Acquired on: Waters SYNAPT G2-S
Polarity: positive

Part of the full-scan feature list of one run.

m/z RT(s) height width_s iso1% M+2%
166.073 60 8.5e4 15 7 -
119.050 60 7.1e3 12 - -
262.129 60 6.7e3 20 - -
123.044 60 6.3e3 12 - -
149.046 60 4.5e3 24 - -
127.039 60 4.3e3 20 - -
231.145 60 4.0e3 15 - -
325.053 60 3.2e3 20 - -
201.956 60 3.1e3 24 - -
110.035 60 2.3e3 20 - -
184.098 60 1.8e3 20 - -
241.094 60 1.7e3 15 - -
160.109 63 5.9e4 12 - -
146.082 63 5.4e4 17 - -
247.129 63 2.0e4 20 - -
118.087 63 1.2e4 29 - -
136.076 63 1.1e4 17 - -
311.080 63 8.5e3 70 - -
165.056 63 8.2e3 17 - -
344.060 63 7.0e3 12 - -
101.060 63 5.6e3 20 - -
261.095 63 5.2e3 20 - -
215.139 63 5.0e3 20 - -
168.064 63 4.7e3 17 - -
100.076 63 4.4e3 20 - -
230.103 63 3.8e3 17 - -
269.112 63 3.7e3 17 - -
262.039 63 2.7e3 12 - -
313.080 63 2.1e3 28 - -
169.060 63 2.1e3 29 - -
224.067 63 2.0e3 17 - -
199.109 63 1.9e3 24 - -
269.162 63 1.7e3 24 - -
122.027 63 1.7e3 17 - -
212.054 63 1.4e3 12 - -
154.048 63 1.4e3 20 - -
231.085 67 1.2e5 12 9 -
606.135 67 7.3e3 37 27 15
232.065 67 6.9e3 12 - -
341.049 67 3.4e3 20 - -
327.079 67 2.7e3 24 - -
143.035 67 2.4e3 15 - -
181.098 67 2.4e3 25 - -
180.103 67 2.4e3 20 - -
310.101 67 2.3e3 15 - -
213.124 67 2.3e3 34 - -
247.049 67 2.2e3 12 - -
270.110 67 2.1e3 15 - -
313.084 67 2.1e3 29 - -
271.142 67 2.1e3 15 - -
339.120 67 1.8e3 17 - -
311.124 67 1.7e3 20 - -
211.109 67 1.5e3 25 - -
222.038 67 1.5e3 15 - -
213.037 67 1.4e3 12 - -
190.017 67 1.3e3 25 - -
393.137 67 1.2e3 17 - -
375.188 67 1.1e3 28 - -
208.064 67 1.1e3 15 - -
628.117 67 1.1e3 32 - -
241.155 72 2.6e4 33 - -
121.066 72 1.0e4 17 - -
142.123 72 6.3e3 17 - -
253.117 72 4.8e3 17 - -
365.176 72 4.7e3 13 - -
293.056 72 3.9e3 20 - -
268.972 72 3.9e3 17 - -
125.024 72 2.9e3 20 - -
198.075 72 2.1e3 17 - -
300.052 72 1.9e3 12 - -
129.055 72 1.8e3 17 - -
283.128 72 1.8e3 20 - -
137.024 72 1.5e3 17 - -
379.089 72 1.5e3 15 - -
267.078 72 1.3e3 17 - -
245.064 75 2.7e4 17 - -
167.085 75 1.9e3 25 - -
120.081 80 7.3e4 17 8 -
174.124 80 7.1e4 21 - -
151.062 80 2.3e4 13 - -
166.086 80 1.6e4 17 - -
380.096 80 1.5e4 20 16 -
136.040 80 1.5e4 17 - -
154.051 80 1.4e4 17 - -
144.066 80 1.1e4 17 - -
103.055 80 8.1e3 17 - -
226.155 80 5.9e3 17 - -
396.070 80 3.7e3 21 - -
256.119 80 3.3e3 37 - -
164.108 80 2.8e3 17 - -
149.060 80 1.9e3 17 - -
402.078 80 1.8e3 21 - -
173.044 80 1.6e3 21 - -
237.088 80 1.3e3 17 - -
136.932 80 1.1e3 28 - -
153.067 83 1.1e5 17 7 -
343.064 83 2.9e4 17 - -
276.145 83 2.7e4 20 - -
173.079 83 1.6e4 17 - -
182.082 83 8.1e3 37 10 -
227.126 83 6.1e3 17 14 -
146.061 83 4.1e3 20 - -
140.082 83 3.9e3 25 - -
167.032 83 3.2e3 25 - -
108.045 83 3.1e3 20 - -
365.046 83 2.9e3 13 - -
204.064 83 2.6e3 32 - -
359.039 83 2.3e3 21 - -
244.063 83 2.0e3 28 - -
199.059 83 1.2e3 28 - -
218.139 88 3.4e4 15 - -
407.116 88 3.2e4 15 13 -
203.082 88 2.2e4 15 12 -
221.092 88 1.7e4 15 - -
182.068 88 1.6e4 12 - -
239.101 88 1.4e4 12 21 -
175.087 88 1.3e4 15 - -
260.150 88 1.2e4 15 - -
166.050 88 9.5e3 15 - -
184.061 88 6.7e3 15 - -
130.066 88 6.6e3 15 - -
157.077 88 6.3e3 15 14 -
168.064 88 5.4e3 15 - -
158.061 88 4.9e3 15 - -
273.095 88 4.9e3 15 20 -
159.065 88 4.0e3 15 - -
148.040 88 3.9e3 15 - -
132.045 88 2.1e3 15 - -
186.056 88 1.8e3 12 - -
232.064 92 2.4e4 17 - -
257.113 92 1.6e4 17 - -
275.991 92 1.5e4 17 10 -
232.028 92 1.1e4 17 10 -
121.065 92 8.3e3 17 - -
254.010 92 6.4e3 17 - -
254.046 92 5.3e3 20 - -
269.974 92 5.1e3 17 - -
196.035 92 4.4e3 17 - -
212.103 92 3.5e3 20 - -
240.086 92 1.7e3 41 - -
322.038 92 1.4e3 20 - -
113.964 92 1.4e3 32 - -
249.085 95 8.5e3 20 - -
227.103 95 8.3e3 15 - -
375.224 95 4.6e3 24 - -
187.058 95 2.2e3 37 - -
122.024 95 2.1e3 12 - -
359.088 95 1.2e3 12 - -
350.085 100 1.9e5 17 13 -
152.071 100 1.2e5 12 8 -
180.088 100 6.3e4 13 10 -
290.160 100 4.6e4 17 13 -
303.095 100 3.1e4 26 - -
262.165 100 2.2e4 12 - -
110.060 100 1.9e4 17 - -
328.103 100 1.8e4 26 - -
245.150 100 1.2e4 20 - -
130.050 100 1.1e4 29 - -
124.039 100 5.5e3 36 - -
233.113 100 3.7e3 20 - -
187.109 100 3.2e3 63 - -
312.115 100 3.0e3 12 - -
209.092 100 1.9e3 29 - -
231.084 104 7.0e5 17 7 -
323.106 104 6.0e5 17 14 -
189.070 104 3.8e4 24 - -
327.069 104 2.8e4 20 - -
182.080 104 2.2e4 17 - -
302.160 104 2.1e4 17 - -
229.065 104 2.1e4 17 - -
346.222 104 1.6e4 17 20 -
295.111 104 1.4e4 21 - -
247.058 104 1.2e4 22 - -
129.055 104 9.2e3 20 - -
180.065 104 8.6e3 20 - -
312.130 104 8.1e3 17 - -
253.066 104 4.4e3 26 - -
218.043 104 4.0e3 29 - -
226.119 104 3.9e3 17 - -
249.135 104 3.7e3 22 - -
383.137 104 2.9e3 29 - -
163.087 104 2.8e3 20 - -
279.094 104 2.7e3 82 - -
244.130 104 2.0e3 13 - -
288.145 104 1.5e3 17 - -
207.077 104 1.5e3 17 - -
224.092 104 1.1e3 26 - -
349.085 109 3.7e5 17 - -
208.043 109 1.4e5 17 10 -
366.112 109 1.0e5 17 - -
321.091 109 5.9e4 21 19 -
120.081 109 4.7e4 17 - -
173.080 109 3.4e4 12 - -
160.043 109 3.2e4 12 - -
206.045 109 2.7e4 26 - -
100.076 109 2.6e4 17 - -
221.092 109 2.0e4 17 - -
121.029 109 1.6e4 26 - -
175.087 109 1.5e4 12 - -
136.062 109 8.9e3 26 - -
